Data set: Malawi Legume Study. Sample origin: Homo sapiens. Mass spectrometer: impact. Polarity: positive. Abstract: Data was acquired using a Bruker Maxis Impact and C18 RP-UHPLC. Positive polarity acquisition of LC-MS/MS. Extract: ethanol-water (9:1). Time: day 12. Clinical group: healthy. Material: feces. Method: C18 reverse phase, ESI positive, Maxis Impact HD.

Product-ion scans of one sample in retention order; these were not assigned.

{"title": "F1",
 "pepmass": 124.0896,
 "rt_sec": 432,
 "peak_list": [[84.0443, 4], [124.0873, 100]]}

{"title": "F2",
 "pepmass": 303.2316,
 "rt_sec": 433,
 "peak_list": [[89.0775, 5], [135.0471, 4], [137.1360, 5], [180.9562, 5], [193.0479, 7], [197.2337, 5], [223.1300, 4], [227.1234, 4], [232.1189, 5], [241.1176, 5], [248.9956, 4], [255.0928, 5], [257.1084, 5], [265.1509, 6], [290.3525, 4], [291.1642, 4], [303.2323, 100]]}

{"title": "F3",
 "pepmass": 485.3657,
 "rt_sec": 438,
 "peak_list": [[88.0396, 5], [124.9408, 4], [155.0114, 5], [171.1009, 7], [179.0182, 5], [184.0735, 6], [225.1787, 6], [225.2247, 4], [231.1056, 4], [239.2472, 4], [275.8560, 5], [294.1819, 4], [299.2638, 6], [311.3156, 4], [313.2728, 11], [313.8218, 5], [333.1749, 5], [339.0583, 5], [341.2599, 4], [341.3104, 18], [342.3138, 9], [343.3006, 4], [350.3005, 7], [366.3090, 4], [379.2276, 5], [411.8264, 6], [442.9838, 4], [445.2756, 4], [459.0662, 5], [464.3149, 8], [465.3360, 4], [468.2880, 4], [482.0474, 4], [482.3221, 4], [483.3362, 5], [485.3641, 100]]}

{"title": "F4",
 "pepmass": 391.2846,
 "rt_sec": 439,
 "peak_list": [[125.0050, 4], [140.0618, 5], [187.9851, 3], [217.1051, 4], [279.1217, 3], [292.1712, 4], [325.2052, 3], [345.2058, 4], [345.2565, 3], [348.2294, 3], [363.2157, 5], [373.2210, 4], [389.2584, 9], [391.2850, 100]]}

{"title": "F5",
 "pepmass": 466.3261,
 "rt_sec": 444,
 "peak_list": [[128.9539, 6], [142.0289, 5], [152.0154, 8], [155.0123, 7], [159.0970, 8], [187.0341, 9], [193.0613, 5], [200.0912, 6], [209.0818, 10], [215.1962, 14], [281.1307, 9], [293.3082, 9], [294.3141, 33], [295.3341, 15], [313.2127, 7], [315.1780, 5], [325.2782, 6], [338.2845, 7], [339.2906, 19], [363.2180, 6], [364.9826, 5], [379.2840, 11], [393.2940, 5], [401.2480, 8], [407.3365, 5], [426.2968, 5], [445.8576, 12], [448.3251, 10], [464.3216, 13], [464.4306, 5], [466.3300, 100]]}

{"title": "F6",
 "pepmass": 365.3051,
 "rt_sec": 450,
 "peak_list": [[89.0622, 3], [130.9985, 4], [184.0733, 4], [185.0146, 5], [191.0328, 6], [201.0444, 5], [203.0216, 4], [205.0065, 4], [248.0506, 3], [301.2990, 4], [334.7451, 6], [361.0600, 3], [361.1371, 4], [363.1786, 7], [363.2933, 7], [365.3056, 100]]}

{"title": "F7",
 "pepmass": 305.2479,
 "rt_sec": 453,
 "peak_list": [[84.0826, 4], [113.0622, 4], [138.9089, 5], [139.1103, 4], [169.0366, 3], [180.0839, 6], [269.1915, 7], [305.2487, 100]]}

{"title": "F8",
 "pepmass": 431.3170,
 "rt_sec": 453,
 "peak_list": [[83.0874, 5], [85.0262, 6], [120.0818, 21], [131.0650, 2], [165.9476, 3], [166.0891, 42], [167.0367, 3], [167.0878, 3], [212.1405, 4], [249.2533, 3], [255.2003, 4], [264.2321, 3], [265.2501, 3], [274.8833, 3], [277.1787, 2], [325.3366, 2], [327.2138, 3], [331.3057, 3], [343.2148, 3], [346.1907, 3], [359.2620, 2], [367.2412, 3], [376.3256, 3], [384.3243, 3], [394.1642, 3], [397.3427, 7], [404.2661, 2], [414.2679, 2], [429.2057, 2], [429.2965, 10], [429.3811, 4], [431.3166, 100]]}

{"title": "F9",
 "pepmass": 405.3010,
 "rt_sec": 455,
 "peak_list": [[109.1013, 2], [120.0832, 2], [121.1017, 2], [166.0905, 5], [197.0769, 1], [198.0847, 2], [206.2016, 2], [221.9118, 2], [223.0469, 3], [241.0465, 1], [245.0718, 1], [258.1129, 2], [285.0503, 1], [293.7901, 2], [304.2293, 3], [305.1904, 2], [306.0394, 2], [307.2022, 2], [321.2122, 2], [334.3027, 3], [336.9048, 2], [339.2192, 5], [340.2310, 3], [357.2353, 5], [360.3284, 13], [361.2989, 2], [361.3216, 3], [365.1628, 2], [380.2557, 2], [388.3474, 2], [403.0860, 2], [405.2997, 100]]}

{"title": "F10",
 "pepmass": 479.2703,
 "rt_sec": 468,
 "peak_list": [[119.0114, 7], [162.9259, 7], [180.0970, 6], [185.8814, 9], [193.7767, 7], [262.8992, 9], [264.2591, 8], [287.1693, 6], [307.1035, 8], [308.2891, 7], [339.2398, 7], [339.2867, 5], [367.8568, 8], [415.0917, 9], [421.2137, 6], [427.2634, 5], [464.3283, 9], [467.2573, 8], [477.4358, 7], [479.2685, 100]]}

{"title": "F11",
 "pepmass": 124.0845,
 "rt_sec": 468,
 "peak_list": [[74.9364, 2], [83.0585, 3], [107.0645, 3], [124.0871, 100]]}

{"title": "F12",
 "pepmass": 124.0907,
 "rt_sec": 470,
 "peak_list": [[84.9427, 96], [109.0096, 100]]}

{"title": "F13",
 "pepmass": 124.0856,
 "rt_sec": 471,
 "peak_list": [[83.0634, 2], [124.0869, 100]]}

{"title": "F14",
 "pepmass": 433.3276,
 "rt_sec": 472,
 "peak_list": [[90.9785, 11], [111.1165, 4], [141.0921, 5], [147.1175, 4], [171.0622, 4], [177.1102, 7], [219.1141, 6], [224.9503, 4], [226.9539, 6], [227.9574, 6], [247.2398, 5], [303.1542, 6], [341.3235, 5], [347.1820, 4], [382.2371, 7], [397.3142, 6], [403.3055, 6], [431.2035, 5], [431.3120, 9], [431.3512, 8], [433.3284, 100]]}

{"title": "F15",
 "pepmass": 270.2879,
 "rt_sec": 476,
 "peak_list": [[81.0708, 66], [124.0884, 100], [135.0027, 59], [147.0807, 62], [209.0806, 59], [256.2661, 90]]}

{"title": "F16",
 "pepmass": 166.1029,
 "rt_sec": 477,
 "peak_list": [[110.0592, 8], [124.0868, 32], [125.0849, 11], [126.0761, 5], [145.0233, 5], [149.1091, 10], [166.0992, 100]]}

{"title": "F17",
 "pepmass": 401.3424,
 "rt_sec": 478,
 "peak_list": [[81.0669, 4], [86.0965, 4], [105.0719, 4], [107.9728, 6], [109.1018, 4], [111.1197, 5], [121.0599, 5], [123.1193, 5], [127.1157, 5], [132.9885, 4], [140.9724, 3], [145.1034, 5], [159.1164, 5], [161.1284, 3], [183.1175, 5], [184.8879, 5], [185.1313, 4], [191.1770, 3], [212.0948, 4], [241.1939, 4], [244.1183, 5], [274.9067, 5], [285.2531, 4], [286.8113, 4], [319.1699, 4], [332.8191, 4], [340.1682, 5], [342.1939, 4], [350.9963, 4], [367.3333, 5], [375.4371, 8], [383.3201, 3], [384.3354, 5], [399.3011, 9], [399.3611, 4], [401.3413, 100]]}

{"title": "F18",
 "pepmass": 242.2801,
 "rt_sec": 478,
 "peak_list": [[85.1014, 100], [128.9768, 38], [157.9720, 54], [175.0043, 40], [205.2038, 62], [223.2111, 56], [227.1097, 62], [228.8943, 42]]}

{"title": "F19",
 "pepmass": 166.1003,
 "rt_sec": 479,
 "peak_list": [[107.0475, 6], [109.0765, 4], [120.0794, 5], [124.0863, 76], [125.0700, 7], [125.0890, 10], [150.0670, 5], [166.0981, 100]]}

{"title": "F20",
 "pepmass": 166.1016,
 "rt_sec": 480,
 "peak_list": [[80.9426, 5], [83.0593, 21], [85.0465, 6], [124.0865, 60], [125.0771, 14], [148.0881, 7], [149.0757, 6], [166.0988, 100]]}

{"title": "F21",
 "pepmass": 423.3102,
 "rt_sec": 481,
 "peak_list": [[85.0289, 5], [85.0989, 4], [115.9687, 4], [136.9855, 4], [140.0032, 3], [140.9541, 4], [149.1298, 4], [161.0023, 3], [174.9898, 6], [176.9863, 3], [177.0929, 3], [181.0186, 4], [190.9985, 9], [195.0859, 4], [200.0327, 6], [202.9021, 3], [235.1384, 4], [242.2981, 4], [245.0699, 4], [251.1271, 3], [252.1393, 4], [252.8718, 5], [270.0887, 4], [299.1342, 3], [313.2695, 3], [326.9793, 3], [359.2112, 8], [365.7885, 5], [377.2183, 6], [379.2157, 8], [395.1880, 4], [395.2307, 10], [408.3971, 4], [421.1757, 13], [421.3308, 3], [423.3072, 100]]}

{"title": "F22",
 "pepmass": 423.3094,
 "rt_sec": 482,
 "peak_list": [[125.0954, 8], [138.1283, 10], [155.0155, 15], [163.0077, 9], [163.1505, 8], [167.0332, 9], [169.0514, 7], [174.9552, 8], [174.9911, 13], [177.0015, 17], [179.0020, 8], [179.0409, 7], [181.0801, 7], [187.0008, 9], [198.9826, 6], [203.0201, 8], [203.1432, 7], [217.1279, 7], [227.0533, 9], [229.1998, 9], [243.1743, 7], [252.2711, 7], [271.1677, 9], [275.0754, 7], [283.1053, 9], [310.8362, 9], [311.1217, 7], [330.9753, 7], [361.2039, 13], [382.2381, 7], [395.2289, 25], [400.2307, 7], [404.3289, 7], [408.3755, 21], [413.2327, 8], [423.3083, 100]]}

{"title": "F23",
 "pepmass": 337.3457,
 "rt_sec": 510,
 "peak_list": [[97.1009, 45], [111.1168, 49], [135.1201, 35], [138.9829, 31], [159.1139, 43], [184.8859, 25], [185.0942, 28], [221.2343, 26], [226.2223, 43], [232.1059, 38], [268.2946, 42], [270.9403, 35], [287.8268, 32], [308.8965, 35], [317.2762, 46], [321.3096, 72], [327.8356, 46], [337.3452, 100]]}

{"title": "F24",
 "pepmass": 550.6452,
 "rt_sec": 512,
 "peak_list": [[81.0329, 31], [132.0815, 29], [156.0938, 24], [184.1157, 24], [186.1229, 29], [204.9696, 24], [206.1311, 29], [233.1734, 36], [257.7131, 28], [265.1689, 43], [291.2240, 33], [294.1711, 28], [296.2673, 76], [298.3494, 100], [313.9027, 38], [345.2532, 26], [348.8855, 27], [382.1607, 36], [447.2561, 27], [463.4455, 27], [511.8163, 33], [520.0311, 36], [523.0612, 27], [529.5103, 29], [547.5088, 27], [548.3627, 28], [548.6062, 26]]}

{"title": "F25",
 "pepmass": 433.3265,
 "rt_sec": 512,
 "peak_list": [[109.1039, 5], [163.0014, 5], [180.0020, 5], [180.9851, 7], [184.8837, 7], [206.8938, 5], [214.1369, 7], [226.9507, 11], [228.9683, 5], [264.0740, 7], [295.1279, 7], [320.8204, 4], [366.1398, 5], [385.7449, 4], [386.3584, 6], [387.9698, 7], [414.2971, 8], [430.3277, 5], [431.2260, 8], [431.2648, 6], [433.3317, 100]]}

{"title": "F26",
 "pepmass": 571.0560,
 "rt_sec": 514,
 "peak_list": [[90.9790, 6], [137.0571, 9], [138.0574, 7], [171.0144, 7], [182.0219, 7], [192.0038, 6], [204.0871, 7], [208.1046, 6], [227.9257, 7], [241.0937, 6], [246.8382, 8], [266.3000, 8], [282.2828, 5], [283.2972, 10], [285.8157, 7], [287.1367, 8], [303.9600, 6], [304.0142, 5], [313.3321, 9], [326.0792, 6], [337.1677, 6], [352.8006, 8], [354.9778, 6], [371.2496, 8], [380.2437, 7], [430.3988, 7], [446.2841, 7], [484.0872, 7], [513.4008, 6], [546.8841, 7], [563.3804, 11], [568.5227, 7], [568.5685, 16], [569.2866, 11], [571.0557, 100]]}

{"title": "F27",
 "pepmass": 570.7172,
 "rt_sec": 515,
 "peak_list": [[80.9502, 6], [81.0220, 7], [101.0776, 7], [117.0917, 8], [157.1048, 6], [164.9205, 5], [186.1276, 11], [192.0724, 5], [211.2048, 6], [244.1689, 6], [247.8260, 6], [249.1513, 6], [295.1576, 5], [302.2003, 6], [312.3078, 5], [323.1542, 6], [333.0025, 7], [342.7671, 7], [434.9742, 6], [463.8172, 5], [467.2245, 5], [467.4102, 5], [531.5374, 7], [560.8235, 7], [561.3621, 5], [568.3959, 7], [568.5557, 18], [570.7190, 100]]}

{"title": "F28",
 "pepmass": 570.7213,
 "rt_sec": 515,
 "peak_list": [[82.9461, 5], [117.0877, 4], [147.1235, 3], [158.9736, 3], [184.8870, 5], [186.1321, 3], [205.1668, 3], [215.1467, 3], [233.1722, 3], [254.2218, 3], [273.1999, 4], [280.9514, 3], [283.2045, 3], [300.2850, 4], [447.3061, 4], [502.8853, 3], [505.9046, 3], [526.5767, 3], [528.0529, 3], [551.3751, 5], [564.8753, 4], [568.0328, 6], [568.4244, 3], [568.5625, 6], [570.7207, 100]]}

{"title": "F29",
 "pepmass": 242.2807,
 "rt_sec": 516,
 "peak_list": [[90.9792, 76], [155.1818, 52], [184.8951, 100], [184.9821, 41], [186.0789, 57]]}

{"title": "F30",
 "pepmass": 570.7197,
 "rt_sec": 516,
 "peak_list": [[81.0305, 3], [117.0940, 3], [141.0899, 3], [166.1259, 3], [186.1242, 7], [190.9031, 3], [233.1272, 3], [233.1733, 4], [246.1871, 3], [247.8307, 6], [282.2879, 8], [286.9112, 3], [302.2082, 3], [302.7117, 4], [387.8275, 3], [470.4484, 3], [503.3128, 3], [525.7859, 3], [550.4576, 3], [551.5471, 3], [567.8478, 3], [568.5582, 7], [570.7220, 100]]}
